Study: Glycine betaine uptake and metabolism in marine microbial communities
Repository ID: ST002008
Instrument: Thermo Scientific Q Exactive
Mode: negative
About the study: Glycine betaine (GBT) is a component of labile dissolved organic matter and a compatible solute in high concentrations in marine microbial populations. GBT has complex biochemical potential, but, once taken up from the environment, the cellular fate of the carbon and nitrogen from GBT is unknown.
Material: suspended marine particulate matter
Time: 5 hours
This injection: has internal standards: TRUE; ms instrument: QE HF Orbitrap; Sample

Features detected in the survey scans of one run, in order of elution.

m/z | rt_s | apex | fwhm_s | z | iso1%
173.082 | 455 | 1.9e5 | 8 | - | -
108.019 | 455 | 1.8e5 | 10 | - | -
189.077 | 455 | 1.7e5 | 25 | - | -
125.035 | 455 | 1.5e5 | 9 | - | -
74.023 | 455 | 1.4e5 | 13 | - | -
146.072 | 455 | 1.3e5 | 6 | - | -
137.035 | 455 | 1.1e5 | 6 | - | -
87.008 | 455 | 9.6e4 | 22 | - | -
188.092 | 455 | 8.6e4 | 8 | - | -
60.870 | 456 | 6.4e5 | 11 | - | -
103.998 | 457 | 1.7e5 | 38 | - | -
114.019 | 459 | 1.6e5 | 34 | - | -
165.894 | 459 | 1.0e5 | 6 | - | -
112.998 | 461 | 8.8e4 | 19 | - | -
61.017 | 463 | 1.7e5 | 6 | - | -
130.040 | 464 | 3.7e5 | 5 | - | -
133.051 | 464 | 2.4e5 | 17 | - | -
307.678 | 464 | 1.8e5 | 48 | - | -
60.967 | 464 | 1.7e5 | 18 | - | -
299.685 | 467 | 3.8e5 | 52 | - | -
224.763 | 467 | 3.1e5 | 19 | - | -
286.731 | 468 | 1.9e5 | 11 | - | -
99.019 | 468 | 1.4e5 | 11 | - | -
260.741 | 469 | 5.5e5 | 16 | - | -
263.739 | 469 | 2.2e5 | 24 | - | -
304.680 | 470 | 3.6e5 | 60 | - | -
222.765 | 470 | 3.4e5 | 28 | - | -
128.034 | 470 | 3.2e5 | 16 | - | -
265.737 | 471 | 1.7e5 | 14 | - | -
372.648 | 471 | 1.0e5 | 10 | - | -
301.889 | 472 | 1.9e5 | 9 | - | -
146.024 | 472 | 1.4e5 | 10 | - | -
92.049 | 472 | 9.1e4 | 14 | - | -
220.767 | 473 | 1.7e5 | 29 | - | -
368.648 | 474 | 2.8e5 | 19 | 1 | 41
278.717 | 474 | 1.3e5 | 12 | - | -
176.849 | 474 | 1.5e5 | 10 | - | -
107.024 | 474 | 1.5e5 | 7 | - | -
208.061 | 474 | 1.3e5 | 10 | - | -
258.923 | 474 | 1.2e5 | 9 | - | -
162.840 | 475 | 4.7e5 | 19 | - | -
340.847 | 475 | 4.2e5 | 12 | - | -
78.923 | 475 | 3.3e5 | 16 | - | -
223.894 | 475 | 2.6e5 | 19 | - | -
122.084 | 475 | 2.1e5 | 16 | - | -
158.844 | 476 | 4.4e5 | 19 | - | -
221.895 | 476 | 4.4e5 | 20 | - | -
219.897 | 476 | 2.3e5 | 23 | - | -
338.849 | 476 | 2.0e5 | 14 | - | -
362.650 | 476 | 1.9e5 | 19 | - | -
63.999 | 476 | 1.4e5 | 27 | - | -
260.921 | 476 | 1.3e5 | 9 | - | -
169.849 | 477 | 5.0e5 | 56 | - | -
167.851 | 477 | 3.3e5 | 60 | - | -
181.842 | 477 | 2.7e5 | 26 | - | -
390.822 | 477 | 2.3e5 | 26 | - | -
366.648 | 477 | 2.2e5 | 27 | - | -
179.844 | 477 | 2.2e5 | 27 | - | -
367.648 | 477 | 1.9e5 | 20 | - | -
342.845 | 477 | 1.9e5 | 13 | - | -
171.847 | 477 | 1.8e5 | 48 | - | -
283.936 | 477 | 1.6e5 | 12 | - | -
365.650 | 477 | 1.4e5 | 22 | - | -
296.689 | 478 | 5.6e5 | 4 | - | -
298.686 | 478 | 4.6e5 | 4 | - | -
80.922 | 478 | 3.9e5 | 18 | - | -
300.684 | 478 | 2.8e5 | 12 | - | -
202.011 | 478 | 1.7e5 | 13 | - | -
145.051 | 479 | 5.7e5 | 4 | - | -
136.051 | 479 | 2.4e5 | 20 | - | -
111.055 | 479 | 1.6e5 | 35 | - | -
122.035 | 479 | 1.4e5 | 14 | - | -
138.019 | 479 | 1.4e5 | 8 | - | -
218.896 | 479 | 1.4e5 | 8 | - | -
61.027 | 481 | 2.8e5 | 35 | - | -
204.009 | 481 | 1.9e5 | 13 | - | -
364.649 | 482 | 2.9e5 | 25 | - | -
60.979 | 482 | 2.2e5 | 5 | - | -
61.010 | 482 | 1.3e5 | 11 | - | -
184.085 | 484 | 2.8e5 | 14 | - | -
370.647 | 484 | 2.0e5 | 11 | - | -
146.024 | 484 | 1.2e5 | 4 | - | -
101.023 | 484 | 7.7e4 | 5 | - | -
61.007 | 485 | 1.4e5 | 6 | - | -
392.820 | 485 | 2.9e5 | 33 | - | -
284.733 | 485 | 1.9e5 | 42 | - | -
60.973 | 485 | 1.5e5 | 8 | - | -
61.010 | 485 | 1.4e5 | 7 | - | -
200.823 | 485 | 1.2e5 | 18 | - | -
60.957 | 486 | 2.4e5 | 8 | - | -
60.978 | 486 | 2.0e5 | 22 | - | -
394.818 | 486 | 1.1e5 | 6 | - | -
92.049 | 488 | 1.4e5 | 17 | - | -
145.051 | 489 | 5.4e5 | 7 | - | -
61.027 | 489 | 3.0e5 | 18 | - | -
124.050 | 489 | 1.4e5 | 23 | - | -
303.887 | 491 | 2.1e5 | 31 | - | -
193.050 | 491 | 1.1e5 | 6 | - | -
301.889 | 492 | 2.5e5 | 17 | - | -
159.067 | 492 | 1.9e5 | 11 | - | -
150.066 | 492 | 1.8e5 | 7 | - | -
68.013 | 492 | 1.6e5 | 8 | - | -
256.236 | 493 | 1.6e5 | 25 | - | -
129.055 | 493 | 7.5e4 | 6 | - | -
199.170 | 495 | 1.6e5 | 32 | - | -
131.083 | 495 | 1.5e5 | 8 | - | -
308.676 | 496 | 1.6e5 | 27 | - | -
301.673 | 496 | 1.2e5 | 10 | - | -
61.998 | 498 | 1.9e5 | 7 | - | -
60.974 | 498 | 1.4e5 | 7 | - | -
306.678 | 501 | 3.0e5 | 29 | - | -
100.984 | 501 | 2.4e5 | 32 | - | -
94.913 | 501 | 3.1e5 | 6 | - | -
171.067 | 501 | 2.8e5 | 4 | - | -
96.911 | 501 | 2.7e5 | 19 | - | -
163.062 | 501 | 2.4e5 | 8 | - | -
130.040 | 501 | 2.1e5 | 4 | - | -
150.066 | 501 | 2.0e5 | 13 | - | -
157.051 | 501 | 1.4e5 | 7 | - | -
99.019 | 501 | 1.3e5 | 14 | - | -
91.029 | 502 | 4.7e5 | 7 | - | -
145.051 | 502 | 4.0e5 | 7 | - | -
131.035 | 502 | 2.5e5 | 6 | - | -
118.040 | 502 | 1.9e5 | 12 | - | -
114.019 | 502 | 9.1e4 | 10 | - | -
284.268 | 503 | 1.2e5 | 34 | - | -
146.024 | 503 | 9.8e4 | 4 | - | -
61.006 | 505 | 1.9e5 | 12 | - | -
151.062 | 505 | 1.5e5 | 22 | - | -
302.683 | 507 | 3.5e5 | 23 | - | -
61.011 | 507 | 1.3e5 | 5 | - | -
337.906 | 508 | 6.5e5 | 31 | - | -
158.007 | 508 | 3.7e5 | 37 | - | -
68.013 | 508 | 2.7e5 | 13 | - | -
339.904 | 511 | 3.1e5 | 12 | - | -
228.005 | 511 | 2.0e5 | 5 | - | -
165.894 | 511 | 1.6e5 | 16 | - | -
164.035 | 512 | 1.5e5 | 70 | - | -
214.080 | 513 | 2.0e5 | 77 | - | -
114.019 | 513 | 1.4e5 | 29 | - | -
61.027 | 514 | 3.3e5 | 28 | - | -
76.969 | 515 | 1.4e5 | 20 | - | -
141.000 | 515 | 9.5e4 | 16 | - | -
156.942 | 516 | 1.5e5 | 20 | - | -
60.974 | 516 | 1.4e5 | 33 | - | -
116.927 | 517 | 5.3e5 | 26 | - | -
163.896 | 517 | 2.0e5 | 12 | - | -
61.009 | 517 | 1.5e5 | 5 | - | -
162.959 | 517 | 1.3e5 | 16 | - | -
246.930 | 517 | 1.2e5 | 11 | - | -
242.874 | 517 | 1.1e5 | 11 | - | -
228.003 | 518 | 2.3e5 | 78 | - | -
140.965 | 518 | 2.1e5 | 19 | - | -
148.961 | 518 | 1.1e5 | 11 | - | -
122.966 | 518 | 9.7e4 | 15 | - | -
180.957 | 519 | 2.5e5 | 21 | - | -
81.045 | 519 | 2.1e5 | 27 | - | -
60.947 | 521 | 3.2e5 | 66 | - | -
61.036 | 521 | 2.9e5 | 44 | - | -
257.734 | 521 | 1.8e5 | 6 | - | -
103.998 | 521 | 1.7e5 | 61 | - | -
92.049 | 521 | 1.2e5 | 17 | - | -
138.019 | 521 | 1.2e5 | 39 | - | -
120.056 | 522 | 4.4e5 | 8 | - | -
171.067 | 522 | 3.2e5 | 8 | - | -
133.051 | 522 | 3.0e5 | 5 | - | -
123.055 | 522 | 2.7e5 | 10 | - | -
150.066 | 522 | 1.9e5 | 17 | - | -
189.077 | 522 | 1.8e5 | 10 | - | -
147.067 | 522 | 1.5e5 | 10 | - | -
80.011 | 522 | 1.5e5 | 23 | - | -
91.029 | 522 | 6.0e5 | 5 | - | -
145.051 | 522 | 4.9e5 | 6 | - | -
61.003 | 522 | 4.8e5 | 8 | - | -
131.035 | 522 | 3.6e5 | 9 | - | -
130.040 | 522 | 3.5e5 | 10 | - | -
121.051 | 522 | 3.2e5 | 9 | - | -
148.051 | 522 | 3.0e5 | 6 | - | -
134.035 | 522 | 3.0e5 | 6 | - | -
105.045 | 522 | 3.0e5 | 12 | - | -
118.040 | 522 | 2.8e5 | 13 | - | -
136.051 | 522 | 2.7e5 | 10 | - | -
157.051 | 522 | 2.5e5 | 4 | - | -
163.062 | 522 | 2.5e5 | 18 | - | -
68.013 | 522 | 2.4e5 | 6 | - | -
159.067 | 522 | 2.4e5 | 9 | - | -
107.024 | 522 | 2.2e5 | 8 | - | -
346.872 | 522 | 2.2e5 | 11 | - | -
186.078 | 522 | 2.1e5 | 8 | - | -
175.062 | 522 | 1.9e5 | 13 | - | -
111.055 | 522 | 1.8e5 | 9 | - | -
132.983 | 522 | 1.7e5 | 27 | - | -
199.170 | 522 | 1.1e5 | 8 | - | -
90.970 | 523 | 5.2e5 | 46 | - | -
123.901 | 523 | 4.1e5 | 13 | - | -
172.023 | 523 | 1.2e5 | 5 | - | -
188.092 | 523 | 9.2e4 | 10 | - | -
136.877 | 524 | 2.7e5 | 10 | - | -
138.874 | 524 | 2.6e5 | 9 | - | -
213.784 | 524 | 2.0e5 | 6 | - | -
215.781 | 524 | 1.7e5 | 5 | - | -
125.899 | 524 | 1.6e5 | 13 | - | -
178.815 | 524 | 1.1e5 | 9 | - | -
133.015 | 525 | 1.8e5 | 9 | - | -
136.012 | 525 | 1.2e5 | 9 | - | -
211.786 | 525 | 1.1e5 | 8 | - | -
63.999 | 527 | 1.3e5 | 16 | - | -
171.831 | 528 | 3.8e5 | 16 | - | -
119.946 | 528 | 1.1e5 | 6 | - | -
60.956 | 529 | 3.6e5 | 6 | - | -
60.979 | 529 | 1.9e5 | 29 | - | -
135.894 | 530 | 3.1e5 | 35 | - | -
173.828 | 530 | 1.6e5 | 12 | - | -
137.891 | 530 | 1.0e5 | 7 | - | -
132.899 | 531 | 1.9e5 | 9 | - | -
81.045 | 531 | 1.7e5 | 15 | - | -
99.019 | 531 | 1.5e5 | 21 | - | -
146.024 | 531 | 1.2e5 | 15 | - | -
257.939 | 532 | 2.2e5 | 21 | - | -
182.930 | 532 | 1.9e5 | 13 | - | -
228.000 | 532 | 1.5e5 | 6 | - | -
75.993 | 532 | 1.1e5 | 11 | - | -
170.833 | 534 | 3.2e5 | 18 | - | -
178.858 | 534 | 1.3e5 | 37 | - | -
115.039 | 535 | 1.3e5 | 7 | - | -
111.019 | 535 | 8.5e4 | 9 | - | -
174.828 | 535 | 6.7e4 | 9 | - | -
60.870 | 536 | 6.0e5 | 7 | - | -
134.035 | 536 | 2.0e5 | 11 | - | -
60.967 | 536 | 1.7e5 | 26 | - | -
197.807 | 536 | 1.1e5 | 19 | - | -
138.019 | 536 | 9.5e4 | 9 | - | -
184.927 | 536 | 8.5e4 | 9 | - | -
61.004 | 536 | 6.0e5 | 4 | - | -
164.839 | 536 | 1.8e5 | 21 | - | -
168.835 | 536 | 1.8e5 | 19 | - | -
199.170 | 536 | 1.1e5 | 20 | - | -
137.891 | 536 | 8.9e4 | 5 | - | -
186.078 | 537 | 1.9e5 | 7 | - | -
208.934 | 537 | 1.6e5 | 17 | - | -
162.842 | 538 | 2.4e5 | 16 | - | -
172.830 | 538 | 1.7e5 | 15 | - | -
177.077 | 538 | 6.9e4 | 7 | - | -
61.027 | 539 | 2.3e5 | 24 | - | -
124.051 | 539 | 1.3e5 | 4 | - | -
76.969 | 540 | 1.2e5 | 13 | - | -
186.850 | 540 | 9.0e4 | 7 | - | -
226.809 | 540 | 7.5e4 | 9 | - | -
180.859 | 541 | 2.1e5 | 36 | - | -
224.812 | 541 | 1.1e5 | 11 | - | -
156.911 | 542 | 1.6e5 | 23 | - | -
196.064 | 542 | 1.1e5 | 23 | - | -
156.042 | 542 | 8.6e4 | 10 | - | -
60.870 | 543 | 5.0e5 | 6 | - | -
289.070 | 543 | 2.3e5 | 10 | - | -
212.948 | 543 | 1.2e5 | 26 | - | -
186.882 | 543 | 9.5e4 | 12 | - | -
188.879 | 543 | 9.0e4 | 9 | - | -
152.883 | 544 | 2.3e5 | 24 | - | -
293.176 | 544 | 1.4e5 | 39 | - | -
177.859 | 544 | 1.4e5 | 29 | - | -
304.766 | 544 | 1.0e5 | 8 | - | -
182.861 | 544 | 9.8e4 | 13 | - | -
246.807 | 545 | 1.3e5 | 15 | - | -
270.798 | 545 | 1.3e5 | 28 | - | -
74.961 | 545 | 1.1e5 | 38 | - | -
85.028 | 545 | 1.1e5 | 23 | - | -
188.092 | 545 | 1.1e5 | 24 | - | -
65.013 | 546 | 2.5e5 | 14 | - | -
268.801 | 546 | 1.7e5 | 21 | - | -
210.842 | 546 | 1.0e5 | 12 | - | -
195.810 | 546 | 1.0e5 | 9 | - | -
60.763 | 546 | 8.8e4 | 9 | - | -
92.024 | 547 | 2.5e5 | 5 | - | -
81.045 | 547 | 1.4e5 | 23 | - | -
174.860 | 547 | 1.2e5 | 31 | - | -
111.055 | 547 | 1.1e5 | 20 | - | -
264.781 | 547 | 9.8e4 | 20 | - | -
115.039 | 547 | 8.0e4 | 5 | - | -
190.844 | 547 | 7.9e4 | 11 | - | -
288.877 | 548 | 1.2e5 | 59 | - | -
188.847 | 548 | 1.2e5 | 23 | - | -
201.113 | 549 | 1.6e5 | 14 | - | -
260.787 | 550 | 8.7e4 | 18 | - | -
61.036 | 551 | 2.0e5 | 18 | - | -
137.891 | 551 | 9.5e4 | 19 | - | -
156.997 | 551 | 7.7e4 | 24 | - | -
134.864 | 552 | 5.9e5 | 77 | - | -
246.057 | 552 | 2.4e5 | 59 | - | -
72.992 | 552 | 8.4e4 | 41 | - | -
136.051 | 553 | 2.8e5 | 5 | - | -
133.051 | 553 | 1.8e5 | 34 | - | -
228.000 | 553 | 1.5e5 | 33 | - | -
107.024 | 553 | 1.3e5 | 28 | - | -
162.066 | 553 | 1.1e5 | 9 | - | -
198.078 | 553 | 1.0e5 | 11 | - | -
92.049 | 553 | 8.0e4 | 15 | - | -
208.061 | 553 | 7.2e4 | 6 | - | -
177.077 | 553 | 6.7e4 | 14 | - | -
96.921 | 554 | 2.7e5 | 66 | - | -
154.880 | 554 | 6.4e4 | 9 | - | -
136.879 | 554 | 4.9e4 | 9 | - | -
61.002 | 555 | 4.3e5 | 6 | - | -
204.825 | 555 | 9.9e4 | 22 | - | -
184.062 | 555 | 8.5e4 | 12 | - | -
202.828 | 555 | 7.2e4 | 19 | - | -
168.916 | 556 | 9.8e4 | 26 | - | -
137.035 | 556 | 9.3e4 | 13 | - | -
210.899 | 556 | 5.4e4 | 9 | - | -
60.870 | 557 | 3.1e5 | 6 | - | -
105.045 | 557 | 1.6e5 | 13 | - | -
175.061 | 557 | 1.5e5 | 22 | - | -
160.051 | 557 | 8.9e4 | 8 | - | -
182.856 | 557 | 8.5e4 | 15 | - | -
99.019 | 557 | 8.2e4 | 22 | - | -
188.879 | 557 | 7.9e4 | 10 | - | -
146.071 | 557 | 7.8e4 | 13 | - | -
144.056 | 557 | 7.2e4 | 30 | - | -
107.037 | 557 | 6.3e4 | 6 | - | -
60.983 | 558 | 6.1e5 | 6 | - | -
61.017 | 558 | 2.0e5 | 28 | - | -
110.035 | 558 | 1.1e5 | 16 | - | -
195.044 | 558 | 5.0e4 | 6 | - | -
256.236 | 559 | 7.3e4 | 15 | - | -
145.051 | 560 | 5.1e5 | 18 | - | -
130.040 | 560 | 3.1e5 | 8 | - | -
91.029 | 560 | 3.0e5 | 11 | - | -
107.043 | 560 | 2.6e5 | 18 | - | -
121.051 | 560 | 2.3e5 | 11 | - | -
65.997 | 560 | 1.1e5 | 19 | - | -
172.062 | 560 | 1.0e5 | 13 | - | -
138.066 | 560 | 7.1e4 | 6 | - | -
74.023 | 560 | 7.0e4 | 8 | - | -
96.008 | 560 | 5.7e4 | 28 | - | -
66.009 | 562 | 2.0e5 | 9 | - | -
108.019 | 562 | 1.1e5 | 19 | - | -
99.969 | 562 | 7.2e4 | 23 | - | -
286.880 | 563 | 1.6e5 | 58 | - | -
158.908 | 563 | 5.9e4 | 15 | - | -
115.003 | 565 | 4.6e5 | 10 | - | -
61.004 | 565 | 2.2e5 | 7 | - | -
208.902 | 565 | 9.4e4 | 29 | - | -
179.860 | 565 | 6.0e4 | 32 | - | -
195.810 | 565 | 4.0e4 | 9 | - | -
173.081 | 566 | 1.6e5 | 13 | - | -
71.013 | 566 | 1.5e5 | 26 | - | -
101.023 | 567 | 7.8e4 | 14 | - | -
124.121 | 567 | 7.4e4 | 11 | - | -
135.883 | 567 | 6.1e4 | 11 | - | -
61.027 | 568 | 1.3e5 | 13 | - | -
208.061 | 568 | 5.2e4 | 10 | - | -
61.000 | 570 | 5.0e5 | 18 | - | -
248.053 | 570 | 1.1e5 | 58 | - | -
346.872 | 570 | 4.7e4 | 19 | - | -
125.899 | 570 | 4.3e4 | 11 | - | -
208.934 | 570 | 4.1e4 | 8 | - | -
131.035 | 571 | 2.9e5 | 4 | - | -
157.051 | 571 | 2.6e5 | 6 | - | -
122.035 | 571 | 1.9e5 | 9 | - | -
161.046 | 571 | 9.4e4 | 17 | - | -
108.019 | 571 | 9.1e4 | 11 | - | -
173.046 | 571 | 8.8e4 | 30 | - | -
187.062 | 571 | 8.8e4 | 20 | - | -
284.268 | 571 | 5.1e4 | 12 | - | -
150.860 | 574 | 3.9e4 | 11 | - | -
61.036 | 575 | 1.2e5 | 5 | - | -
171.066 | 576 | 3.7e5 | 14 | - | -
412.148 | 576 | 5.7e4 | 13 | - | -
202.828 | 576 | 3.4e4 | 7 | - | -
127.075 | 577 | 1.5e5 | 10 | - | -
93.008 | 577 | 7.7e4 | 16 | - | -
114.055 | 577 | 5.6e4 | 7 | - | -
216.089 | 577 | 5.4e4 | 6 | - | -
61.983 | 577 | 5.3e4 | 22 | - | -
152.883 | 577 | 4.8e4 | 9 | - | -
217.108 | 578 | 8.9e4 | 13 | - | -
60.870 | 581 | 2.5e5 | 6 | - | -
100.970 | 581 | 4.3e4 | 18 | - | -
184.007 | 582 | 2.9e5 | 61 | - | -
148.891 | 582 | 6.4e4 | 33 | - | -
74.023 | 582 | 4.3e4 | 15 | - | -
111.019 | 582 | 6.4e4 | 31 | - | -
121.040 | 582 | 4.0e4 | 12 | - | -
228.866 | 583 | 7.2e4 | 22 | - | -
110.933 | 584 | 3.6e4 | 6 | - | -
162.982 | 584 | 3.5e4 | 11 | - | -
60.870 | 585 | 1.5e5 | 6 | - | -
179.034 | 585 | 6.2e4 | 14 | - | -
354.987 | 585 | 3.1e4 | 8 | - | -
87.019 | 585 | 2.9e4 | 10 | - | -
303.980 | 586 | 5.5e4 | 11 | - | -
172.007 | 586 | 4.8e4 | 15 | - | -
125.945 | 587 | 8.4e4 | 14 | - | -
226.868 | 587 | 6.4e4 | 35 | - | -
108.919 | 587 | 5.0e4 | 12 | - | -
173.046 | 587 | 3.4e4 | 6 | - | -
230.863 | 587 | 2.5e4 | 14 | - | -
244.083 | 588 | 5.9e5 | 12 | 1 | 14
96.977 | 588 | 8.2e4 | 7 | - | -
106.922 | 588 | 4.7e4 | 18 | - | -
